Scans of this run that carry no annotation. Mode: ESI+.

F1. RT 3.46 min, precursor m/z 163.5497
98.974 34
100.952 37
102.972 37
105.031 100
105.048 56
109.067 48
111.078 54
116.966 39
119.006 45
121.975 49
122.066 43
126.052 67
137.051 45
139.981 97
140.001 55
140.974 32
141.979 50
147.087 57
151.076 73
155.042 44
158.112 59
160.033 82

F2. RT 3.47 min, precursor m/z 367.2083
97.071 14
105.036 13
110.064 14
121.062 13
144.043 14
151.065 17
195.066 15
195.113 14
218.100 14
247.089 13
251.120 32
252.127 18
261.082 14
287.149 13
290.138 18
309.167 17
318.100 13
345.155 20
347.178 13
365.131 29
365.193 31
367.205 100

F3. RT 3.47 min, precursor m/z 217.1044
105.070 25
109.099 25
124.084 20
141.021 21
154.068 32
155.005 28
159.081 28
171.083 40
172.984 26
178.054 21
183.101 37
185.029 25
186.056 36
187.191 21
189.095 23
189.127 25
190.077 22
197.078 29
201.112 25
207.025 22
215.022 54
217.105 100

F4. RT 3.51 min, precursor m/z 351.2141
83.049 19
95.099 10
97.030 10
99.026 11
121.042 11
147.114 20
164.047 11
174.050 10
186.105 11
197.009 10
200.946 10
235.096 21
249.110 11
251.080 15
293.133 10
305.144 10
322.238 10
332.156 13
333.209 12
334.203 10
349.187 15
351.214 100

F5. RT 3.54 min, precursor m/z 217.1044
97.100 22
107.046 19
131.088 21
133.064 23
139.075 23
156.106 23
158.080 23
160.053 24
166.114 19
168.054 24
173.015 19
175.070 41
178.065 29
178.995 21
184.079 19
185.057 25
194.944 23
196.072 28
204.051 27
206.168 21
214.088 24
217.106 100

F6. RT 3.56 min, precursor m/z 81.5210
79.020 100
79.518 22

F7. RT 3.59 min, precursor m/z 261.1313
136.030 15
143.994 23
147.106 18
161.059 17
169.044 16
179.072 17
189.079 19
197.031 20
203.068 21
209.073 18
212.088 16
219.100 18
222.106 18
226.035 16
227.136 15
237.037 16
237.104 15
238.045 23
238.174 13
243.130 20
246.109 13
261.129 100

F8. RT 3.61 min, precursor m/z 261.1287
109.103 18
113.059 17
162.014 16
164.990 25
175.103 17
184.111 20
191.060 14
201.048 14
203.036 15
205.088 18
208.148 18
209.151 15
215.072 14
220.081 16
222.008 15
225.162 14
228.192 17
229.075 16
236.101 20
239.107 14
243.088 14
261.128 100

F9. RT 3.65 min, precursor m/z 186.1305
95.085 21
103.060 21
109.099 21
121.099 21
122.110 18
131.083 17
133.106 22
143.035 18
144.001 39
145.110 17
150.980 18
156.066 19
162.009 19
162.051 20
163.116 100
164.113 18
167.108 21
169.121 27
172.075 23
173.078 19
174.086 20
181.130 22

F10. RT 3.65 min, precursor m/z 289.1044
83.086 21
98.108 21
105.064 18
107.089 20
117.066 22
125.063 18
145.102 18
149.073 26
156.111 20
161.070 18
170.153 18
193.107 19
203.080 19
217.115 19
236.156 18
240.153 19
245.102 22
255.157 29
256.117 21
271.157 25
276.125 19
289.104 100

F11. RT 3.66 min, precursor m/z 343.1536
99.043 25
105.032 33
109.101 41
113.097 32
121.062 27
123.120 26
129.101 27
132.100 26
140.139 25
157.086 26
163.075 100
181.049 45
187.112 26
208.088 30
233.156 27
251.988 30
277.084 28
287.132 31
302.115 26
303.033 26
307.074 26
325.163 27

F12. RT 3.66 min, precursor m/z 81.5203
79.017 100
79.518 76

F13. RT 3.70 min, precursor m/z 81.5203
79.022 100

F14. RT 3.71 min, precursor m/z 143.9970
84.957 96
98.984 33
99.079 49
102.092 37
103.954 51
104.007 27
104.119 35
120.021 37
122.022 61
122.114 24
125.096 24
125.140 41
125.989 23
131.038 32
131.963 40
140.064 40
143.997 100

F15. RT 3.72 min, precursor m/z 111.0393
79.017 46
87.003 41
88.022 46
96.008 7
97.028 100
102.034 42

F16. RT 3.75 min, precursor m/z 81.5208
79.017 100

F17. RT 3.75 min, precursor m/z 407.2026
87.044 27
124.079 25
139.049 26
153.089 26
192.042 37
196.997 27
199.076 25
249.104 36
251.128 78
252.091 31
262.121 37
285.040 25
291.151 27
293.130 54
324.092 33
334.068 26
387.181 33
387.251 27
395.954 26
405.145 37
405.219 31
407.201 100

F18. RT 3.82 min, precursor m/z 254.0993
87.046 35
91.051 38
113.095 55
114.089 35
115.961 45
116.068 40
125.060 43
140.076 40
155.089 44
172.098 92
179.088 44
179.146 41
195.101 100
196.083 56
197.129 39
233.083 43
239.156 39
241.116 36
243.106 40
243.126 50
244.088 46
254.102 71

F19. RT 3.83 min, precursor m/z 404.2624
118.050 100
162.067 40
173.138 42
179.104 46
181.049 46
207.063 50
213.068 59
229.107 41
230.088 45
233.156 45
243.139 42
267.056 42
313.117 42
340.179 47
349.196 45
352.660 45
360.118 46
366.043 45
368.100 47
385.221 56
402.180 50
404.258 43

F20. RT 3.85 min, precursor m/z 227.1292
110.104 28
112.989 29
119.979 36
125.056 28
127.007 30
127.040 31
127.113 30
128.080 33
161.831 36
163.111 30
167.140 38
186.110 36
187.131 29
188.095 27
191.013 29
204.013 32
209.123 32
215.072 31
215.095 27
215.116 28
224.072 27
227.131 100

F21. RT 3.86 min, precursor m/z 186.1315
95.089 14
103.052 16
104.058 14
106.039 14
112.030 24
113.989 15
127.096 16
128.995 15
143.971 16
143.995 14
144.999 19
145.104 45
151.068 13
161.101 13
162.010 23
163.116 100
169.086 30
170.057 20
180.017 26
181.127 22
183.063 14
186.135 90

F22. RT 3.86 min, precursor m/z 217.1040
99.043 16
105.030 24
110.039 20
127.110 18
133.096 16
140.979 20
143.075 16
147.050 21
154.946 28
161.010 22
162.079 18
166.991 19
171.986 17
172.117 17
185.027 17
186.862 16
187.118 17
189.119 15
205.082 21
206.074 18
207.083 21
217.105 100

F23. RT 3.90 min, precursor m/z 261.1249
97.104 86
97.990 80
132.027 83
144.001 99
145.044 96
158.062 87
162.011 79
174.058 100
188.065 97
189.027 96
189.045 84
198.068 87
201.112 81
204.115 81
220.090 100
222.057 76
230.175 79
231.153 84
240.058 80
242.083 83
242.116 79
243.142 94

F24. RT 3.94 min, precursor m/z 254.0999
87.048 32
91.053 30
123.047 26
123.118 35
143.116 31
145.018 25
156.076 25
167.029 25
167.063 25
172.095 28
173.054 25
175.040 30
179.114 31
185.113 25
195.113 26
209.145 28
227.091 25
233.101 26
233.140 27
239.130 33
248.008 26
254.097 100

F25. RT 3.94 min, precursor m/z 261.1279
83.085 15
85.098 18
113.999 19
136.920 17
139.053 14
141.167 14
143.997 15
154.036 15
157.096 15
162.003 17
173.095 17
183.034 19
191.071 16
193.033 14
199.146 14
200.093 18
201.124 15
211.081 19
233.071 17
248.115 14
254.161 15
261.130 100

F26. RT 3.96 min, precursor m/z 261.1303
126.043 22
135.085 31
142.850 22
143.992 21
161.053 27
162.009 24
162.933 30
175.014 28
178.864 24
183.139 21
199.194 29
205.133 29
207.177 22
212.085 25
215.034 21
221.073 24
222.055 29
225.150 22
227.061 24
240.126 32
243.123 22
261.128 100

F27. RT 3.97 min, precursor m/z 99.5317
79.018 81
81.022 11
85.054 41
88.008 41
88.023 40
97.029 100
97.067 9

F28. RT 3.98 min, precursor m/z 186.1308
75.024 21
79.023 18
81.070 19
93.068 15
99.061 19
103.058 21
117.072 19
121.071 16
125.985 17
126.973 18
127.094 70
141.092 16
145.105 18
146.104 17
151.114 16
162.007 17
163.115 100
163.140 31
169.084 16
181.125 51
184.068 23
186.129 25

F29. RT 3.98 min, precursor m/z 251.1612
130.027 22
130.079 17
133.106 18
136.046 19
151.949 19
155.104 19
156.074 19
171.065 18
182.077 17
189.026 19
191.079 24
205.039 22
205.136 17
207.080 20
208.140 17
211.110 21
220.090 25
226.094 17
230.118 19
235.126 18
247.089 19
251.163 100

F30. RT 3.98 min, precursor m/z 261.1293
86.093 27
101.062 33
103.048 25
112.076 25
113.961 28
118.051 25
144.000 26
162.005 25
164.095 25
176.073 21
180.124 34
189.160 24
192.078 24
198.185 27
203.043 33
209.159 22
231.025 26
232.116 27
240.079 23
242.067 22
251.039 37
261.133 100

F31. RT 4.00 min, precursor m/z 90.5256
79.018 67
86.027 31
88.022 100
88.056 7
88.094 7

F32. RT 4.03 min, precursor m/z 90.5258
79.018 60
84.913 16
88.025 100
89.025 20

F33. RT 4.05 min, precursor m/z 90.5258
79.017 100
79.063 7
79.079 12
80.017 29
88.023 73

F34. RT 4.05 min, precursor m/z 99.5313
87.009 38
88.022 100
97.031 50

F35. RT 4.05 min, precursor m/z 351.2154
90.062 10
93.068 11
119.090 12
129.076 11
135.127 11
147.114 11
148.113 11
180.007 11
184.095 14
222.121 22
222.933 14
246.133 15
260.036 11
275.161 11
291.124 12
293.225 10
297.955 15
313.134 11
314.152 14
349.170 11
349.200 32
351.213 100

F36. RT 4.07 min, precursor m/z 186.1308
81.072 15
84.960 21
97.045 19
97.106 29
107.085 23
123.120 16
140.997 22
143.973 18
144.002 30
144.995 18
145.104 59
157.104 22
162.010 30
163.115 95
165.108 16
170.062 16
174.063 23
174.102 22
181.125 29
181.951 17
182.123 18
186.128 100

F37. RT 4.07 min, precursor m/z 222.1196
91.055 31
95.062 27
99.041 24
105.032 25
110.110 31
110.974 24
111.078 24
141.927 23
148.082 22
156.037 22
161.023 29
161.063 36
163.078 30
187.099 31
189.103 28
192.095 33
198.101 29
201.002 26
204.106 24
210.080 23
213.114 45
222.117 100

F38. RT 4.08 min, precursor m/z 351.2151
93.070 13
114.087 12
118.068 14
161.135 12
191.027 18
206.157 15
210.023 12
221.111 12
222.118 22
230.077 12
230.115 13
245.083 14
268.996 14
280.047 16
280.144 12
286.734 15
293.088 12
297.084 15
321.107 12
329.144 13
334.134 15
351.214 100

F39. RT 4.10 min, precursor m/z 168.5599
84.965 10
85.053 10
105.034 100
106.038 22
106.859 10
112.966 11
115.006 14
116.918 8
116.984 10
130.998 10
133.015 25
133.041 14
146.030 23
146.054 11
147.053 13
150.102 10
152.034 10
155.040 15
157.022 16
157.051 46
160.068 13
166.056 40

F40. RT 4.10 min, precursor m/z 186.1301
84.961 38
97.043 28
99.065 44
105.032 100
115.057 34
124.029 45
124.878 37
133.030 45
141.130 32
143.033 38
143.994 33
144.057 52
145.016 30
162.074 40
163.114 98
164.063 45
164.120 42
167.153 55
169.125 29
181.126 42
181.150 32
186.132 45

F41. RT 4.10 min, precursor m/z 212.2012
101.026 15
105.034 45
106.035 13
107.083 13
109.063 12
114.044 14
125.985 12
129.052 13
130.085 16
143.993 13
149.060 100
155.140 13
155.176 15
157.087 14
167.071 18
171.099 25
182.096 15
188.074 16
192.078 17
193.155 12
195.135 17
212.201 55

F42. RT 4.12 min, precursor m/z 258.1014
74.889 7
86.034 5
101.086 5
105.033 28
106.038 8
160.989 9
162.001 5
163.077 12
164.079 22
165.083 8
166.060 6
178.999 13
197.011 16
207.057 5
212.198 13
213.202 11
219.032 5
226.094 5
240.136 10
241.118 7
249.104 6
258.101 100

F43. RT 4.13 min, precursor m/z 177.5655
96.049 51
105.034 100
123.114 52
131.004 43
133.030 41
136.075 91
149.066 59
161.104 47
165.024 53
169.061 76
173.026 11
173.047 27
174.956 62

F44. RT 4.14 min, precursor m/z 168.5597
77.038 12
89.059 24
92.947 28
102.062 28
105.034 90
113.099 22
115.004 54
115.997 20
116.986 49
126.971 32
128.017 22
139.014 33
144.052 15
147.034 19
148.021 33
149.963 27
151.117 33
152.945 16
157.051 100
166.055 62
166.137 11

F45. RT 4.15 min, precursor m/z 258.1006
106.039 20
111.842 14
129.047 14
131.001 16
157.047 14
160.989 15
162.011 16
163.072 21
164.079 35
164.113 15
169.092 14
178.996 29
179.043 20
191.057 14
209.064 15
211.059 16
212.205 23
215.021 26
230.097 14
239.162 21
240.122 29
258.102 100

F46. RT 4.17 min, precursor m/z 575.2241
106.911 7
124.124 8
160.990 7
179.004 8
211.061 6
215.162 6
219.026 6
224.775 8
225.153 9
261.107 55
262.117 9
335.185 8
336.190 7
337.105 100
338.107 27
340.068 9
341.137 6
356.156 6
358.080 11
365.131 7
436.184 7
557.343 6

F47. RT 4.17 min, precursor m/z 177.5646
98.978 30
105.034 46
112.999 55
136.072 41
143.056 62
157.024 41
157.049 100
160.000 47
166.062 61
167.086 51
171.033 43
173.047 37

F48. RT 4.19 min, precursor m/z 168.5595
84.959 11
94.930 11
96.994 10
105.034 100
105.070 8
106.036 29
106.052 7
111.981 8
112.991 25
115.009 12
125.987 8
130.980 17
131.000 13
133.017 13
148.047 10
148.084 9
155.036 10
157.051 53
158.047 9
160.995 8
166.057 25
166.088 7

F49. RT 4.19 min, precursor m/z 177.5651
97.992 57
103.081 95
105.033 100
105.912 25
111.064 74
115.010 51
132.007 85
133.083 48
136.072 51
150.021 43
157.097 35
161.008 69
161.094 62
161.132 69
164.001 78
167.059 64
173.044 19

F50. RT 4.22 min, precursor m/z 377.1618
81.068 31
105.038 33
125.098 34
157.092 35
175.153 32
189.117 33
191.140 36
212.146 33
242.083 34
257.108 35
258.103 100
259.106 42
260.123 32
262.119 81
273.068 36
276.165 35
280.148 35
281.190 37
295.148 35
339.142 36
359.231 43
360.220 32

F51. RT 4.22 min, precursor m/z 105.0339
90.964 11
95.052 45
105.035 100

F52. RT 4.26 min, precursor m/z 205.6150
99.079 8
109.041 5
110.106 7
121.056 5
130.090 5
135.120 5
137.134 5
160.151 5
161.089 5
164.098 6
167.090 9
171.107 5
172.112 7
174.126 5
176.094 25
181.034 5
185.047 8
185.101 54
194.107 100
195.171 5
203.034 5
203.111 62

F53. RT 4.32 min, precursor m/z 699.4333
89.060 19
93.072 13
175.114 13
211.062 45
245.152 15
247.087 14
270.106 17
333.177 18
351.184 24
352.180 14
353.223 16
367.177 20
367.211 29
369.194 100
370.196 34
378.212 14
387.203 29
388.208 48
425.705 13
525.281 14
605.444 16
699.435 68

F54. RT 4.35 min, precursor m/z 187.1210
75.991 33
95.085 40
97.970 32
105.036 32
129.097 35
136.079 11
145.112 39
145.970 42
159.074 41
163.030 12
163.053 13
163.116 33
164.116 40
164.965 45
169.121 26
175.011 30
177.124 54
181.134 37
187.118 100

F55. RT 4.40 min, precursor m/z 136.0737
94.062 14
125.016 4
132.053 11
133.053 16
134.068 16
136.073 100

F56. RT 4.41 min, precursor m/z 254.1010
87.042 30
107.098 36
115.076 62
127.110 30
149.060 33
163.077 30
172.098 100
185.078 32
186.114 31
188.087 36
191.143 29
197.048 29
208.117 34
211.067 34
219.053 29
225.112 32
226.154 31
232.158 34
239.136 50
242.114 30
245.105 29
254.102 44

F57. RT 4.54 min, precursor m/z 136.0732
94.064 11
97.940 2
100.860 17
109.067 19
136.075 100

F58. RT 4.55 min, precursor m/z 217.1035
105.036 44
130.045 24
131.998 18
134.887 14
138.055 24
148.973 16
153.982 20
154.941 16
158.150 18
158.868 18
165.006 19
177.092 14
184.092 17
195.045 24
195.096 20
196.081 20
200.102 19
204.109 19
205.116 18
207.143 21
211.110 21
217.104 100

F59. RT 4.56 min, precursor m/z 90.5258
75.010 4
79.018 35
87.002 5
88.024 100

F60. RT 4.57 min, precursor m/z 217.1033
95.046 33
97.994 31
105.035 61
115.076 31
119.090 29
122.031 25
123.120 38
131.077 34
153.130 27
160.033 33
163.147 28
172.005 24
173.990 44
178.997 27
194.067 40
194.112 42
195.046 35
196.106 31
198.146 25
204.065 42
205.122 36
217.104 100

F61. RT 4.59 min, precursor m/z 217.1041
95.087 28
105.036 23
106.035 28
129.054 34
131.070 22
145.018 25
157.089 25
158.097 44
161.071 24
185.105 24
186.116 23
189.043 25
189.166 25
193.074 31
193.970 27
194.076 22
194.120 37
195.032 24
198.017 24
199.096 27
203.095 34
217.105 100

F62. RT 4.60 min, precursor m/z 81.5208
77.976 33
79.018 100

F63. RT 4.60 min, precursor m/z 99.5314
79.020 74
87.003 96
88.021 100
97.030 64

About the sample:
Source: Homo sapiens
MS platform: maXis (Bruker Daltonics maXis series)
Preparation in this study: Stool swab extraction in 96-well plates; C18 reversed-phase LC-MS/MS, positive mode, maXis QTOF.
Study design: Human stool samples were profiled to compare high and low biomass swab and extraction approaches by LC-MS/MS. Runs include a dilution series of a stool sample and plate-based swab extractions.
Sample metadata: material: human stool
Dataset: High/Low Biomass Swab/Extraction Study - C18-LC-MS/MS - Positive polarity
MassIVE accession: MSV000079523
